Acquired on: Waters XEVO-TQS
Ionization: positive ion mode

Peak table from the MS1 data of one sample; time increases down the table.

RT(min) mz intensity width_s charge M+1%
9.84 174.671 1.6e7 13 - -
9.84 97.182 1.6e7 6 - -
9.86 230.128 4.2e7 352 - -
9.86 163.657 2.1e7 44 - -
9.86 135.991 1.9e7 27 - -
9.86 695.413 1.9e7 61 - -
9.86 95.260 1.8e7 8 - -
9.86 370.871 1.6e7 15 - -
9.86 68.810 1.5e7 7 - -
9.88 229.935 3.7e7 351 - -
9.88 164.105 2.8e7 210 - -
9.88 163.913 2.8e7 167 - -
9.88 319.006 2.6e7 133 - -
9.88 319.262 2.6e7 123 - -
9.88 319.070 2.6e7 156 - -
9.88 163.849 2.5e7 152 - -
9.88 319.326 2.5e7 146 - -
9.88 319.454 2.4e7 67 - -
9.88 135.927 2.0e7 24 - -
9.88 317.598 1.8e7 22 - -
9.88 319.518 1.8e7 13 - -
9.88 214.503 1.7e7 22 - -
9.88 630.558 1.6e7 17 - -
9.88 630.686 1.4e7 8 - -
9.89 229.999 3.7e7 347 - -
9.89 230.512 2.3e7 285 - -
9.89 240.245 2.0e7 23 - -
9.89 240.053 1.8e7 18 - -
9.89 367.221 1.6e7 12 - -
9.89 335.462 1.6e7 9 - -
9.89 239.797 1.5e7 10 - -
9.89 96.925 1.5e7 9 - -
9.91 271.174 2.8e7 344 - -
9.91 270.918 2.8e7 311 - -
9.91 270.982 2.6e7 345 - -
9.91 318.878 2.4e7 70 - -
9.91 270.854 2.3e7 139 - -
9.91 318.750 2.2e7 54 - -
9.91 203.040 2.1e7 49 - -
9.91 441.750 1.9e7 18 - -
9.91 136.247 1.9e7 20 - -
9.91 240.181 1.9e7 19 - -
9.91 213.862 1.8e7 11 - -
9.91 393.025 1.6e7 10 - -
9.91 441.814 1.6e7 8 - -
9.91 136.311 1.6e7 7 - -
9.91 81.235 1.6e7 6 - -
9.93 271.302 2.7e7 310 - -
9.93 270.790 2.3e7 302 - -
9.93 270.726 2.1e7 106 - -
9.93 277.449 2.0e7 61 - -
9.93 240.117 1.8e7 17 - -
9.94 318.814 2.1e7 55 - -
9.94 241.142 1.8e7 12 - -
9.94 214.439 1.8e7 10 - -
9.94 121.134 1.8e7 44 - -
9.94 80.914 1.7e7 16 - -
9.94 132.725 1.7e7 9 - -
9.94 323.104 1.4e7 9 - -
9.96 319.198 2.6e7 156 - -
9.96 319.134 2.5e7 151 - -
9.96 200.030 2.3e7 13 - -
9.96 200.351 2.2e7 13 - -
9.96 95.196 1.7e7 5 - -
9.96 323.232 1.7e7 11 - -
9.96 182.228 1.6e7 9 - -
9.98 200.094 2.5e7 14 - -
9.98 200.222 2.3e7 13 - -
9.98 200.158 2.3e7 12 - -
9.98 199.966 2.2e7 11 - -
9.98 241.270 2.1e7 10 - -
9.98 136.055 1.9e7 32 - -
9.98 203.296 1.9e7 12 - -
9.98 240.437 1.7e7 7 - -
9.98 241.014 1.6e7 8 - -
9.98 214.567 1.6e7 8 - -
9.98 393.473 1.6e7 15 - -
9.99 319.390 2.4e7 85 - -
9.99 277.321 2.4e7 369 - -
9.99 630.238 1.7e7 15 - -
9.99 423.438 1.6e7 9 - -
9.99 392.897 1.5e7 8 - -
10.01 293.201 2.3e7 71 - -
10.01 135.799 1.9e7 22 - -
10.01 270.662 1.7e7 14 - -
10.03 271.110 2.7e7 345 - -
10.03 200.286 2.1e7 13 - -
10.03 673.837 2.0e7 52 - -
10.03 200.479 1.9e7 9 - -
10.03 240.373 1.9e7 14 - -
10.03 422.990 1.9e7 22 - -
10.03 301.077 1.8e7 8 - -
10.03 370.999 1.8e7 22 - -
10.03 230.576 1.7e7 6 - -
10.03 240.950 1.7e7 15 - -
10.03 323.168 1.6e7 23 - -
10.04 138.937 2.5e7 13 - -
10.04 128.883 2.3e7 9 - -
10.04 422.094 2.2e7 8 - -
10.04 271.430 2.1e7 136 - -
10.04 129.139 2.0e7 7 - -
10.04 138.745 2.0e7 7 - -
10.04 128.690 1.9e7 7 - -
10.04 139.257 1.9e7 6 - -
10.04 128.755 1.8e7 9 - -
10.04 370.935 1.7e7 11 - -
10.04 69.002 1.5e7 8 - -
10.06 269.253 5.9e7 18 - -
10.06 421.646 5.4e7 12 - -
10.06 425.679 5.1e7 14 - -
10.06 424.655 5.1e7 15 - -
10.06 399.108 4.8e7 14 - -
10.06 399.044 4.8e7 13 - -
10.06 420.685 4.6e7 15 - -
10.06 399.172 4.4e7 16 - -
10.06 425.743 4.3e7 13 - -
10.06 398.852 4.3e7 15 - -
10.06 398.916 4.1e7 16 - -
10.06 399.492 3.9e7 13 - -
10.06 425.807 3.6e7 15 - -
10.06 421.774 3.5e7 13 - -
10.06 426.192 3.3e7 13 - -
10.06 425.871 3.3e7 13 - -
10.06 426.064 3.1e7 11 - -
10.06 426.128 3.1e7 12 - -
10.06 426.320 3.0e7 15 - -
10.06 425.999 3.0e7 11 - -
10.06 422.030 2.9e7 9 - -
10.06 421.838 2.8e7 11 - -
10.06 425.935 2.7e7 10 - -
10.06 299.476 2.6e7 13 - -
10.06 426.448 2.6e7 10 - -
10.06 426.384 2.5e7 13 - -
10.06 293.329 2.5e7 61 - -
10.06 293.137 2.5e7 66 - -
10.06 422.158 2.4e7 10 - -
10.06 422.222 2.4e7 9 - -
10.06 422.286 2.3e7 7 - -
10.06 422.350 2.3e7 9 - -
10.06 421.902 2.3e7 9 - -
10.06 198.942 2.3e7 8 - -
10.06 426.512 2.3e7 8 - -
10.06 129.075 2.3e7 9 - -
10.06 129.011 2.3e7 9 - -
10.06 128.947 2.2e7 10 - -
10.06 139.001 2.2e7 15 - -
10.06 292.817 2.1e7 40 - -
10.06 422.478 2.1e7 7 - -
10.06 202.912 2.0e7 74 - -
10.06 422.414 2.0e7 9 - -
10.06 128.819 2.0e7 10 - -
10.06 423.310 1.9e7 29 - -
10.06 299.540 1.9e7 7 - -
10.06 371.127 1.8e7 23 - -
10.06 422.542 1.8e7 5 - -
10.08 269.061 5.6e7 17 - -
10.08 269.445 5.3e7 18 - -
10.08 399.300 5.0e7 12 - -
10.08 399.364 4.5e7 14 - -
10.08 269.509 4.4e7 18 - -
10.08 399.236 4.4e7 16 - -
10.08 399.428 4.3e7 15 - -
10.08 398.980 4.1e7 15 - -
10.08 398.788 3.3e7 14 - -
10.08 269.573 3.2e7 18 - -
10.08 268.676 3.1e7 17 - -
10.08 399.556 3.1e7 14 - -
10.08 426.256 3.0e7 13 - -
10.08 298.708 2.8e7 11 - -
10.08 398.724 2.7e7 9 - -
10.08 399.620 2.6e7 12 - -
10.08 199.134 2.4e7 8 - -
10.08 199.070 2.3e7 8 - -
10.08 199.006 2.3e7 8 - -
10.08 269.637 2.3e7 10 - -
10.08 185.046 2.3e7 19 - -
10.08 292.945 2.3e7 65 - -
10.08 298.644 2.2e7 6 - -
10.08 680.624 2.1e7 33 - -
10.08 185.302 2.1e7 9 - -
10.08 214.183 2.1e7 93 - -
10.08 199.326 2.0e7 6 - -
10.08 139.193 2.0e7 11 - -
10.08 424.591 1.9e7 7 - -
10.08 199.838 1.8e7 11 - -
10.08 269.701 1.7e7 6 - -
10.09 268.997 5.9e7 18 - -
10.09 269.381 5.6e7 20 - -
10.09 268.805 5.4e7 16 - -
10.09 268.869 5.0e7 19 - -
10.09 268.741 4.7e7 18 - -
10.09 421.710 3.9e7 12 - -
10.09 199.198 2.4e7 7 - -
10.09 185.238 2.2e7 15 - -
10.09 138.809 2.1e7 9 - -
10.09 203.104 2.0e7 40 - -
10.09 184.981 2.0e7 14 - -
10.09 185.174 2.0e7 9 - -
10.09 139.065 2.0e7 17 - -
10.09 184.725 1.7e7 6 - -
10.11 298.772 2.8e7 15 - -
10.11 421.966 2.2e7 8 - -
10.11 185.110 2.1e7 14 - -
10.11 184.917 2.0e7 10 - -
10.11 138.873 2.0e7 12 - -
10.11 184.853 2.0e7 11 - -
10.11 203.168 2.0e7 20 - -
10.11 423.054 1.9e7 22 - -
10.11 440.726 1.9e7 29 - -
10.11 293.521 1.7e7 12 - -
10.13 293.073 2.6e7 78 - -
10.13 293.457 2.3e7 32 - -
10.13 148.991 2.2e7 46 - -
10.13 423.118 2.1e7 26 - -
10.13 139.129 2.0e7 12 - -
10.13 371.383 1.7e7 23 - -
10.14 375.481 3.7e7 17 - -
10.14 293.009 2.3e7 64 - -
10.14 163.080 2.2e7 16 - -
10.14 163.208 2.2e7 6 - -
10.14 292.753 2.0e7 19 - -
10.14 163.336 1.8e7 7 - -
10.16 58.563 5.9e7 17 - -
10.16 375.161 4.5e7 18 - -
10.16 86.806 3.4e7 16 - -
10.16 87.255 3.3e7 17 - -
10.16 59.395 3.2e7 15 - -
10.16 361.074 3.0e7 18 - -
10.16 361.138 2.9e7 19 - -
10.16 87.319 2.7e7 13 - -
10.16 57.090 2.4e7 19 - -
10.16 88.728 2.2e7 14 - -
10.16 89.240 2.1e7 17 - -
10.16 56.769 1.9e7 12 - -
10.16 695.284 1.8e7 6 - -
10.16 57.218 1.8e7 19 - -
10.16 423.374 1.7e7 22 - -
10.18 375.097 4.7e7 18 - -
10.18 360.754 4.6e7 17 - -
10.18 103.458 4.4e7 15 - -
10.18 374.841 3.8e7 18 - -
10.18 100.192 3.6e7 502 - -
10.18 86.935 3.5e7 18 - -
10.18 87.191 3.2e7 18 - -
10.18 102.497 3.1e7 9 - -
10.18 375.545 3.1e7 16 - -
10.18 353.967 2.8e7 14 - -
10.18 354.159 2.6e7 14 - -
10.18 86.614 2.5e7 13 - -
10.18 375.609 2.5e7 13 - -
10.18 354.543 2.4e7 13 - -
10.18 89.176 2.4e7 20 - -
10.18 88.920 2.3e7 16 - -
10.18 56.833 2.3e7 20 - -
10.18 89.048 2.3e7 21 - -
10.18 162.952 2.1e7 13 - -
10.18 88.856 2.1e7 14 - -
10.18 119.020 2.1e7 14 - -
10.18 118.892 2.1e7 13 - -
10.18 119.084 2.0e7 9 - -
10.18 119.148 1.8e7 10 - -
10.19 360.690 5.6e7 18 - -
10.19 360.818 3.8e7 17 - -
10.19 358.577 3.7e7 16 - -
10.19 87.063 3.6e7 16 - -
10.19 87.127 3.5e7 16 - -
10.19 86.678 3.1e7 16 - -
10.19 360.882 3.1e7 17 - -
10.19 354.351 3.0e7 14 - -
10.19 354.095 2.9e7 16 - -
10.19 354.223 2.9e7 16 - -
10.19 361.010 2.9e7 17 - -
10.19 354.287 2.8e7 15 - -
10.19 354.415 2.8e7 15 - -
10.19 99.743 2.8e7 348 - -
10.19 361.202 2.8e7 16 - -
10.19 354.031 2.8e7 15 - -
10.19 353.903 2.7e7 15 - -
10.19 57.025 2.4e7 18 - -
10.19 88.792 2.4e7 17 - -
10.19 361.523 2.3e7 11 - -
10.19 56.961 2.3e7 18 - -
10.19 88.984 2.3e7 20 - -
10.19 354.607 2.3e7 13 - -
10.19 56.897 2.3e7 14 - -
10.19 163.144 2.2e7 10 - -
10.19 57.154 2.2e7 19 - -
10.19 100.384 2.1e7 17 - -
10.19 174.927 2.1e7 55 - -
10.19 86.550 2.1e7 10 - -
10.19 353.839 2.1e7 12 - -
10.19 119.212 1.9e7 17 - -
10.19 355.184 1.9e7 7 - -
10.19 88.664 1.9e7 11 - -
10.19 118.956 1.9e7 12 - -
10.19 423.246 1.8e7 12 - -
10.19 119.276 1.7e7 5 - -
10.21 86.871 3.8e7 16 - -
10.21 86.999 3.5e7 18 - -
10.21 86.742 3.2e7 16 - -
10.21 361.395 2.8e7 15 - -
10.21 361.266 2.8e7 17 - -
10.21 354.479 2.8e7 14 - -
10.21 58.499 2.7e7 15 - -
10.21 361.459 2.6e7 14 - -
10.21 293.393 2.3e7 65 - -
10.21 89.112 2.1e7 18 - -
10.21 354.671 1.9e7 12 - -
10.21 361.587 1.9e7 12 - -
10.21 355.120 1.7e7 6 - -
10.23 375.289 5.0e7 17 - -
10.23 375.353 4.9e7 18 - -
10.23 374.905 4.5e7 18 - -
10.23 375.033 4.5e7 19 - -
10.23 375.225 4.3e7 20 - -
10.23 374.969 4.1e7 18 - -
10.23 375.417 4.1e7 19 - -
10.23 374.777 3.7e7 17 - -
10.23 374.713 3.2e7 16 - -
10.23 361.331 3.1e7 16 - -
10.23 353.775 1.9e7 6 - -
10.23 630.302 1.6e7 8 - -
10.24 99.615 2.0e7 20 - -
10.24 202.976 1.9e7 85 - -
10.24 118.764 1.9e7 8 - -
10.24 162.824 1.9e7 11 - -
10.24 118.828 1.7e7 8 - -
10.26 360.946 2.9e7 17 - -
10.26 293.265 2.6e7 74 - -
10.26 292.881 2.2e7 62 - -
10.26 162.888 1.9e7 16 - -
10.26 270.726 1.7e7 7 - -
10.26 121.005 1.6e7 14 - -
10.28 163.721 2.2e7 79 - -
10.28 213.990 1.8e7 15 - -
10.28 695.541 1.6e7 7 - -
10.28 630.558 1.6e7 21 - -
10.29 630.430 2.0e7 9 - -
10.29 676.270 1.8e7 26 - -
10.29 630.494 1.8e7 10 - -
10.31 214.439 2.0e7 12 - -
10.33 214.311 2.2e7 148 - -
10.33 214.054 2.1e7 291 - -
10.33 423.310 1.7e7 6 - -
10.34 214.247 2.3e7 143 - -
10.36 342.826 3.8e7 29 - -
10.36 366.453 2.9e7 145 - -
10.36 342.762 2.7e7 27 - -
10.36 423.118 2.1e7 73 - -
10.38 343.274 5.4e7 25 - -
10.38 343.530 4.4e7 26 - -
10.38 342.954 4.3e7 26 - -
10.38 342.890 4.0e7 26 - -
10.38 241.718 2.3e7 23 - -
10.38 213.926 2.1e7 19 - -
10.38 83.284 2.1e7 30 - -
10.38 214.503 1.8e7 9 - -
10.39 299.476 5.6e7 18 - -
10.39 298.836 5.3e7 19 - -
10.39 343.338 5.2e7 25 - -
10.39 343.658 2.9e7 22 - -
10.39 343.722 2.4e7 17 - -
10.39 82.708 1.9e7 63 - -
10.41 343.146 5.2e7 27 - -
10.41 343.018 5.0e7 24 - -
10.41 343.082 4.9e7 28 - -
10.41 298.772 4.8e7 19 - -
10.41 343.402 4.7e7 25 - -
10.41 299.605 4.1e7 17 - -
10.41 343.594 3.7e7 25 - -
10.41 108.966 1.9e7 18 - -
10.41 343.850 1.9e7 4 - -
10.43 241.526 5.8e7 26 - -
10.43 343.210 4.9e7 28 - -
10.43 298.708 4.6e7 20 - -
10.43 299.540 4.5e7 18 - -
10.43 343.466 4.4e7 27 - -
10.43 250.107 4.0e7 24 - -
10.43 250.043 3.7e7 26 - -
10.43 94.876 2.8e7 115 - -
10.43 175.120 2.4e7 43 - -
10.43 298.644 2.2e7 7 - -
10.43 242.102 2.1e7 16 - -
10.43 242.230 2.0e7 18 - -
10.43 281.931 1.8e7 10 - -
10.44 241.590 4.5e7 24 - -
10.44 250.171 3.8e7 23 - -
10.44 249.850 3.1e7 24 - -
10.44 95.132 3.0e7 94 - -
10.44 95.260 2.9e7 66 - -
10.44 249.786 2.9e7 23 - -
10.44 241.654 2.9e7 23 - -
10.44 94.748 2.7e7 48 - -
10.44 94.812 2.6e7 58 - -
10.44 80.978 2.5e7 34 - -
10.44 81.171 2.5e7 30 - -
10.44 81.107 2.4e7 30 - -
10.44 242.166 2.2e7 13 - -
10.44 80.722 2.1e7 19 - -
10.44 175.312 2.0e7 30 - -
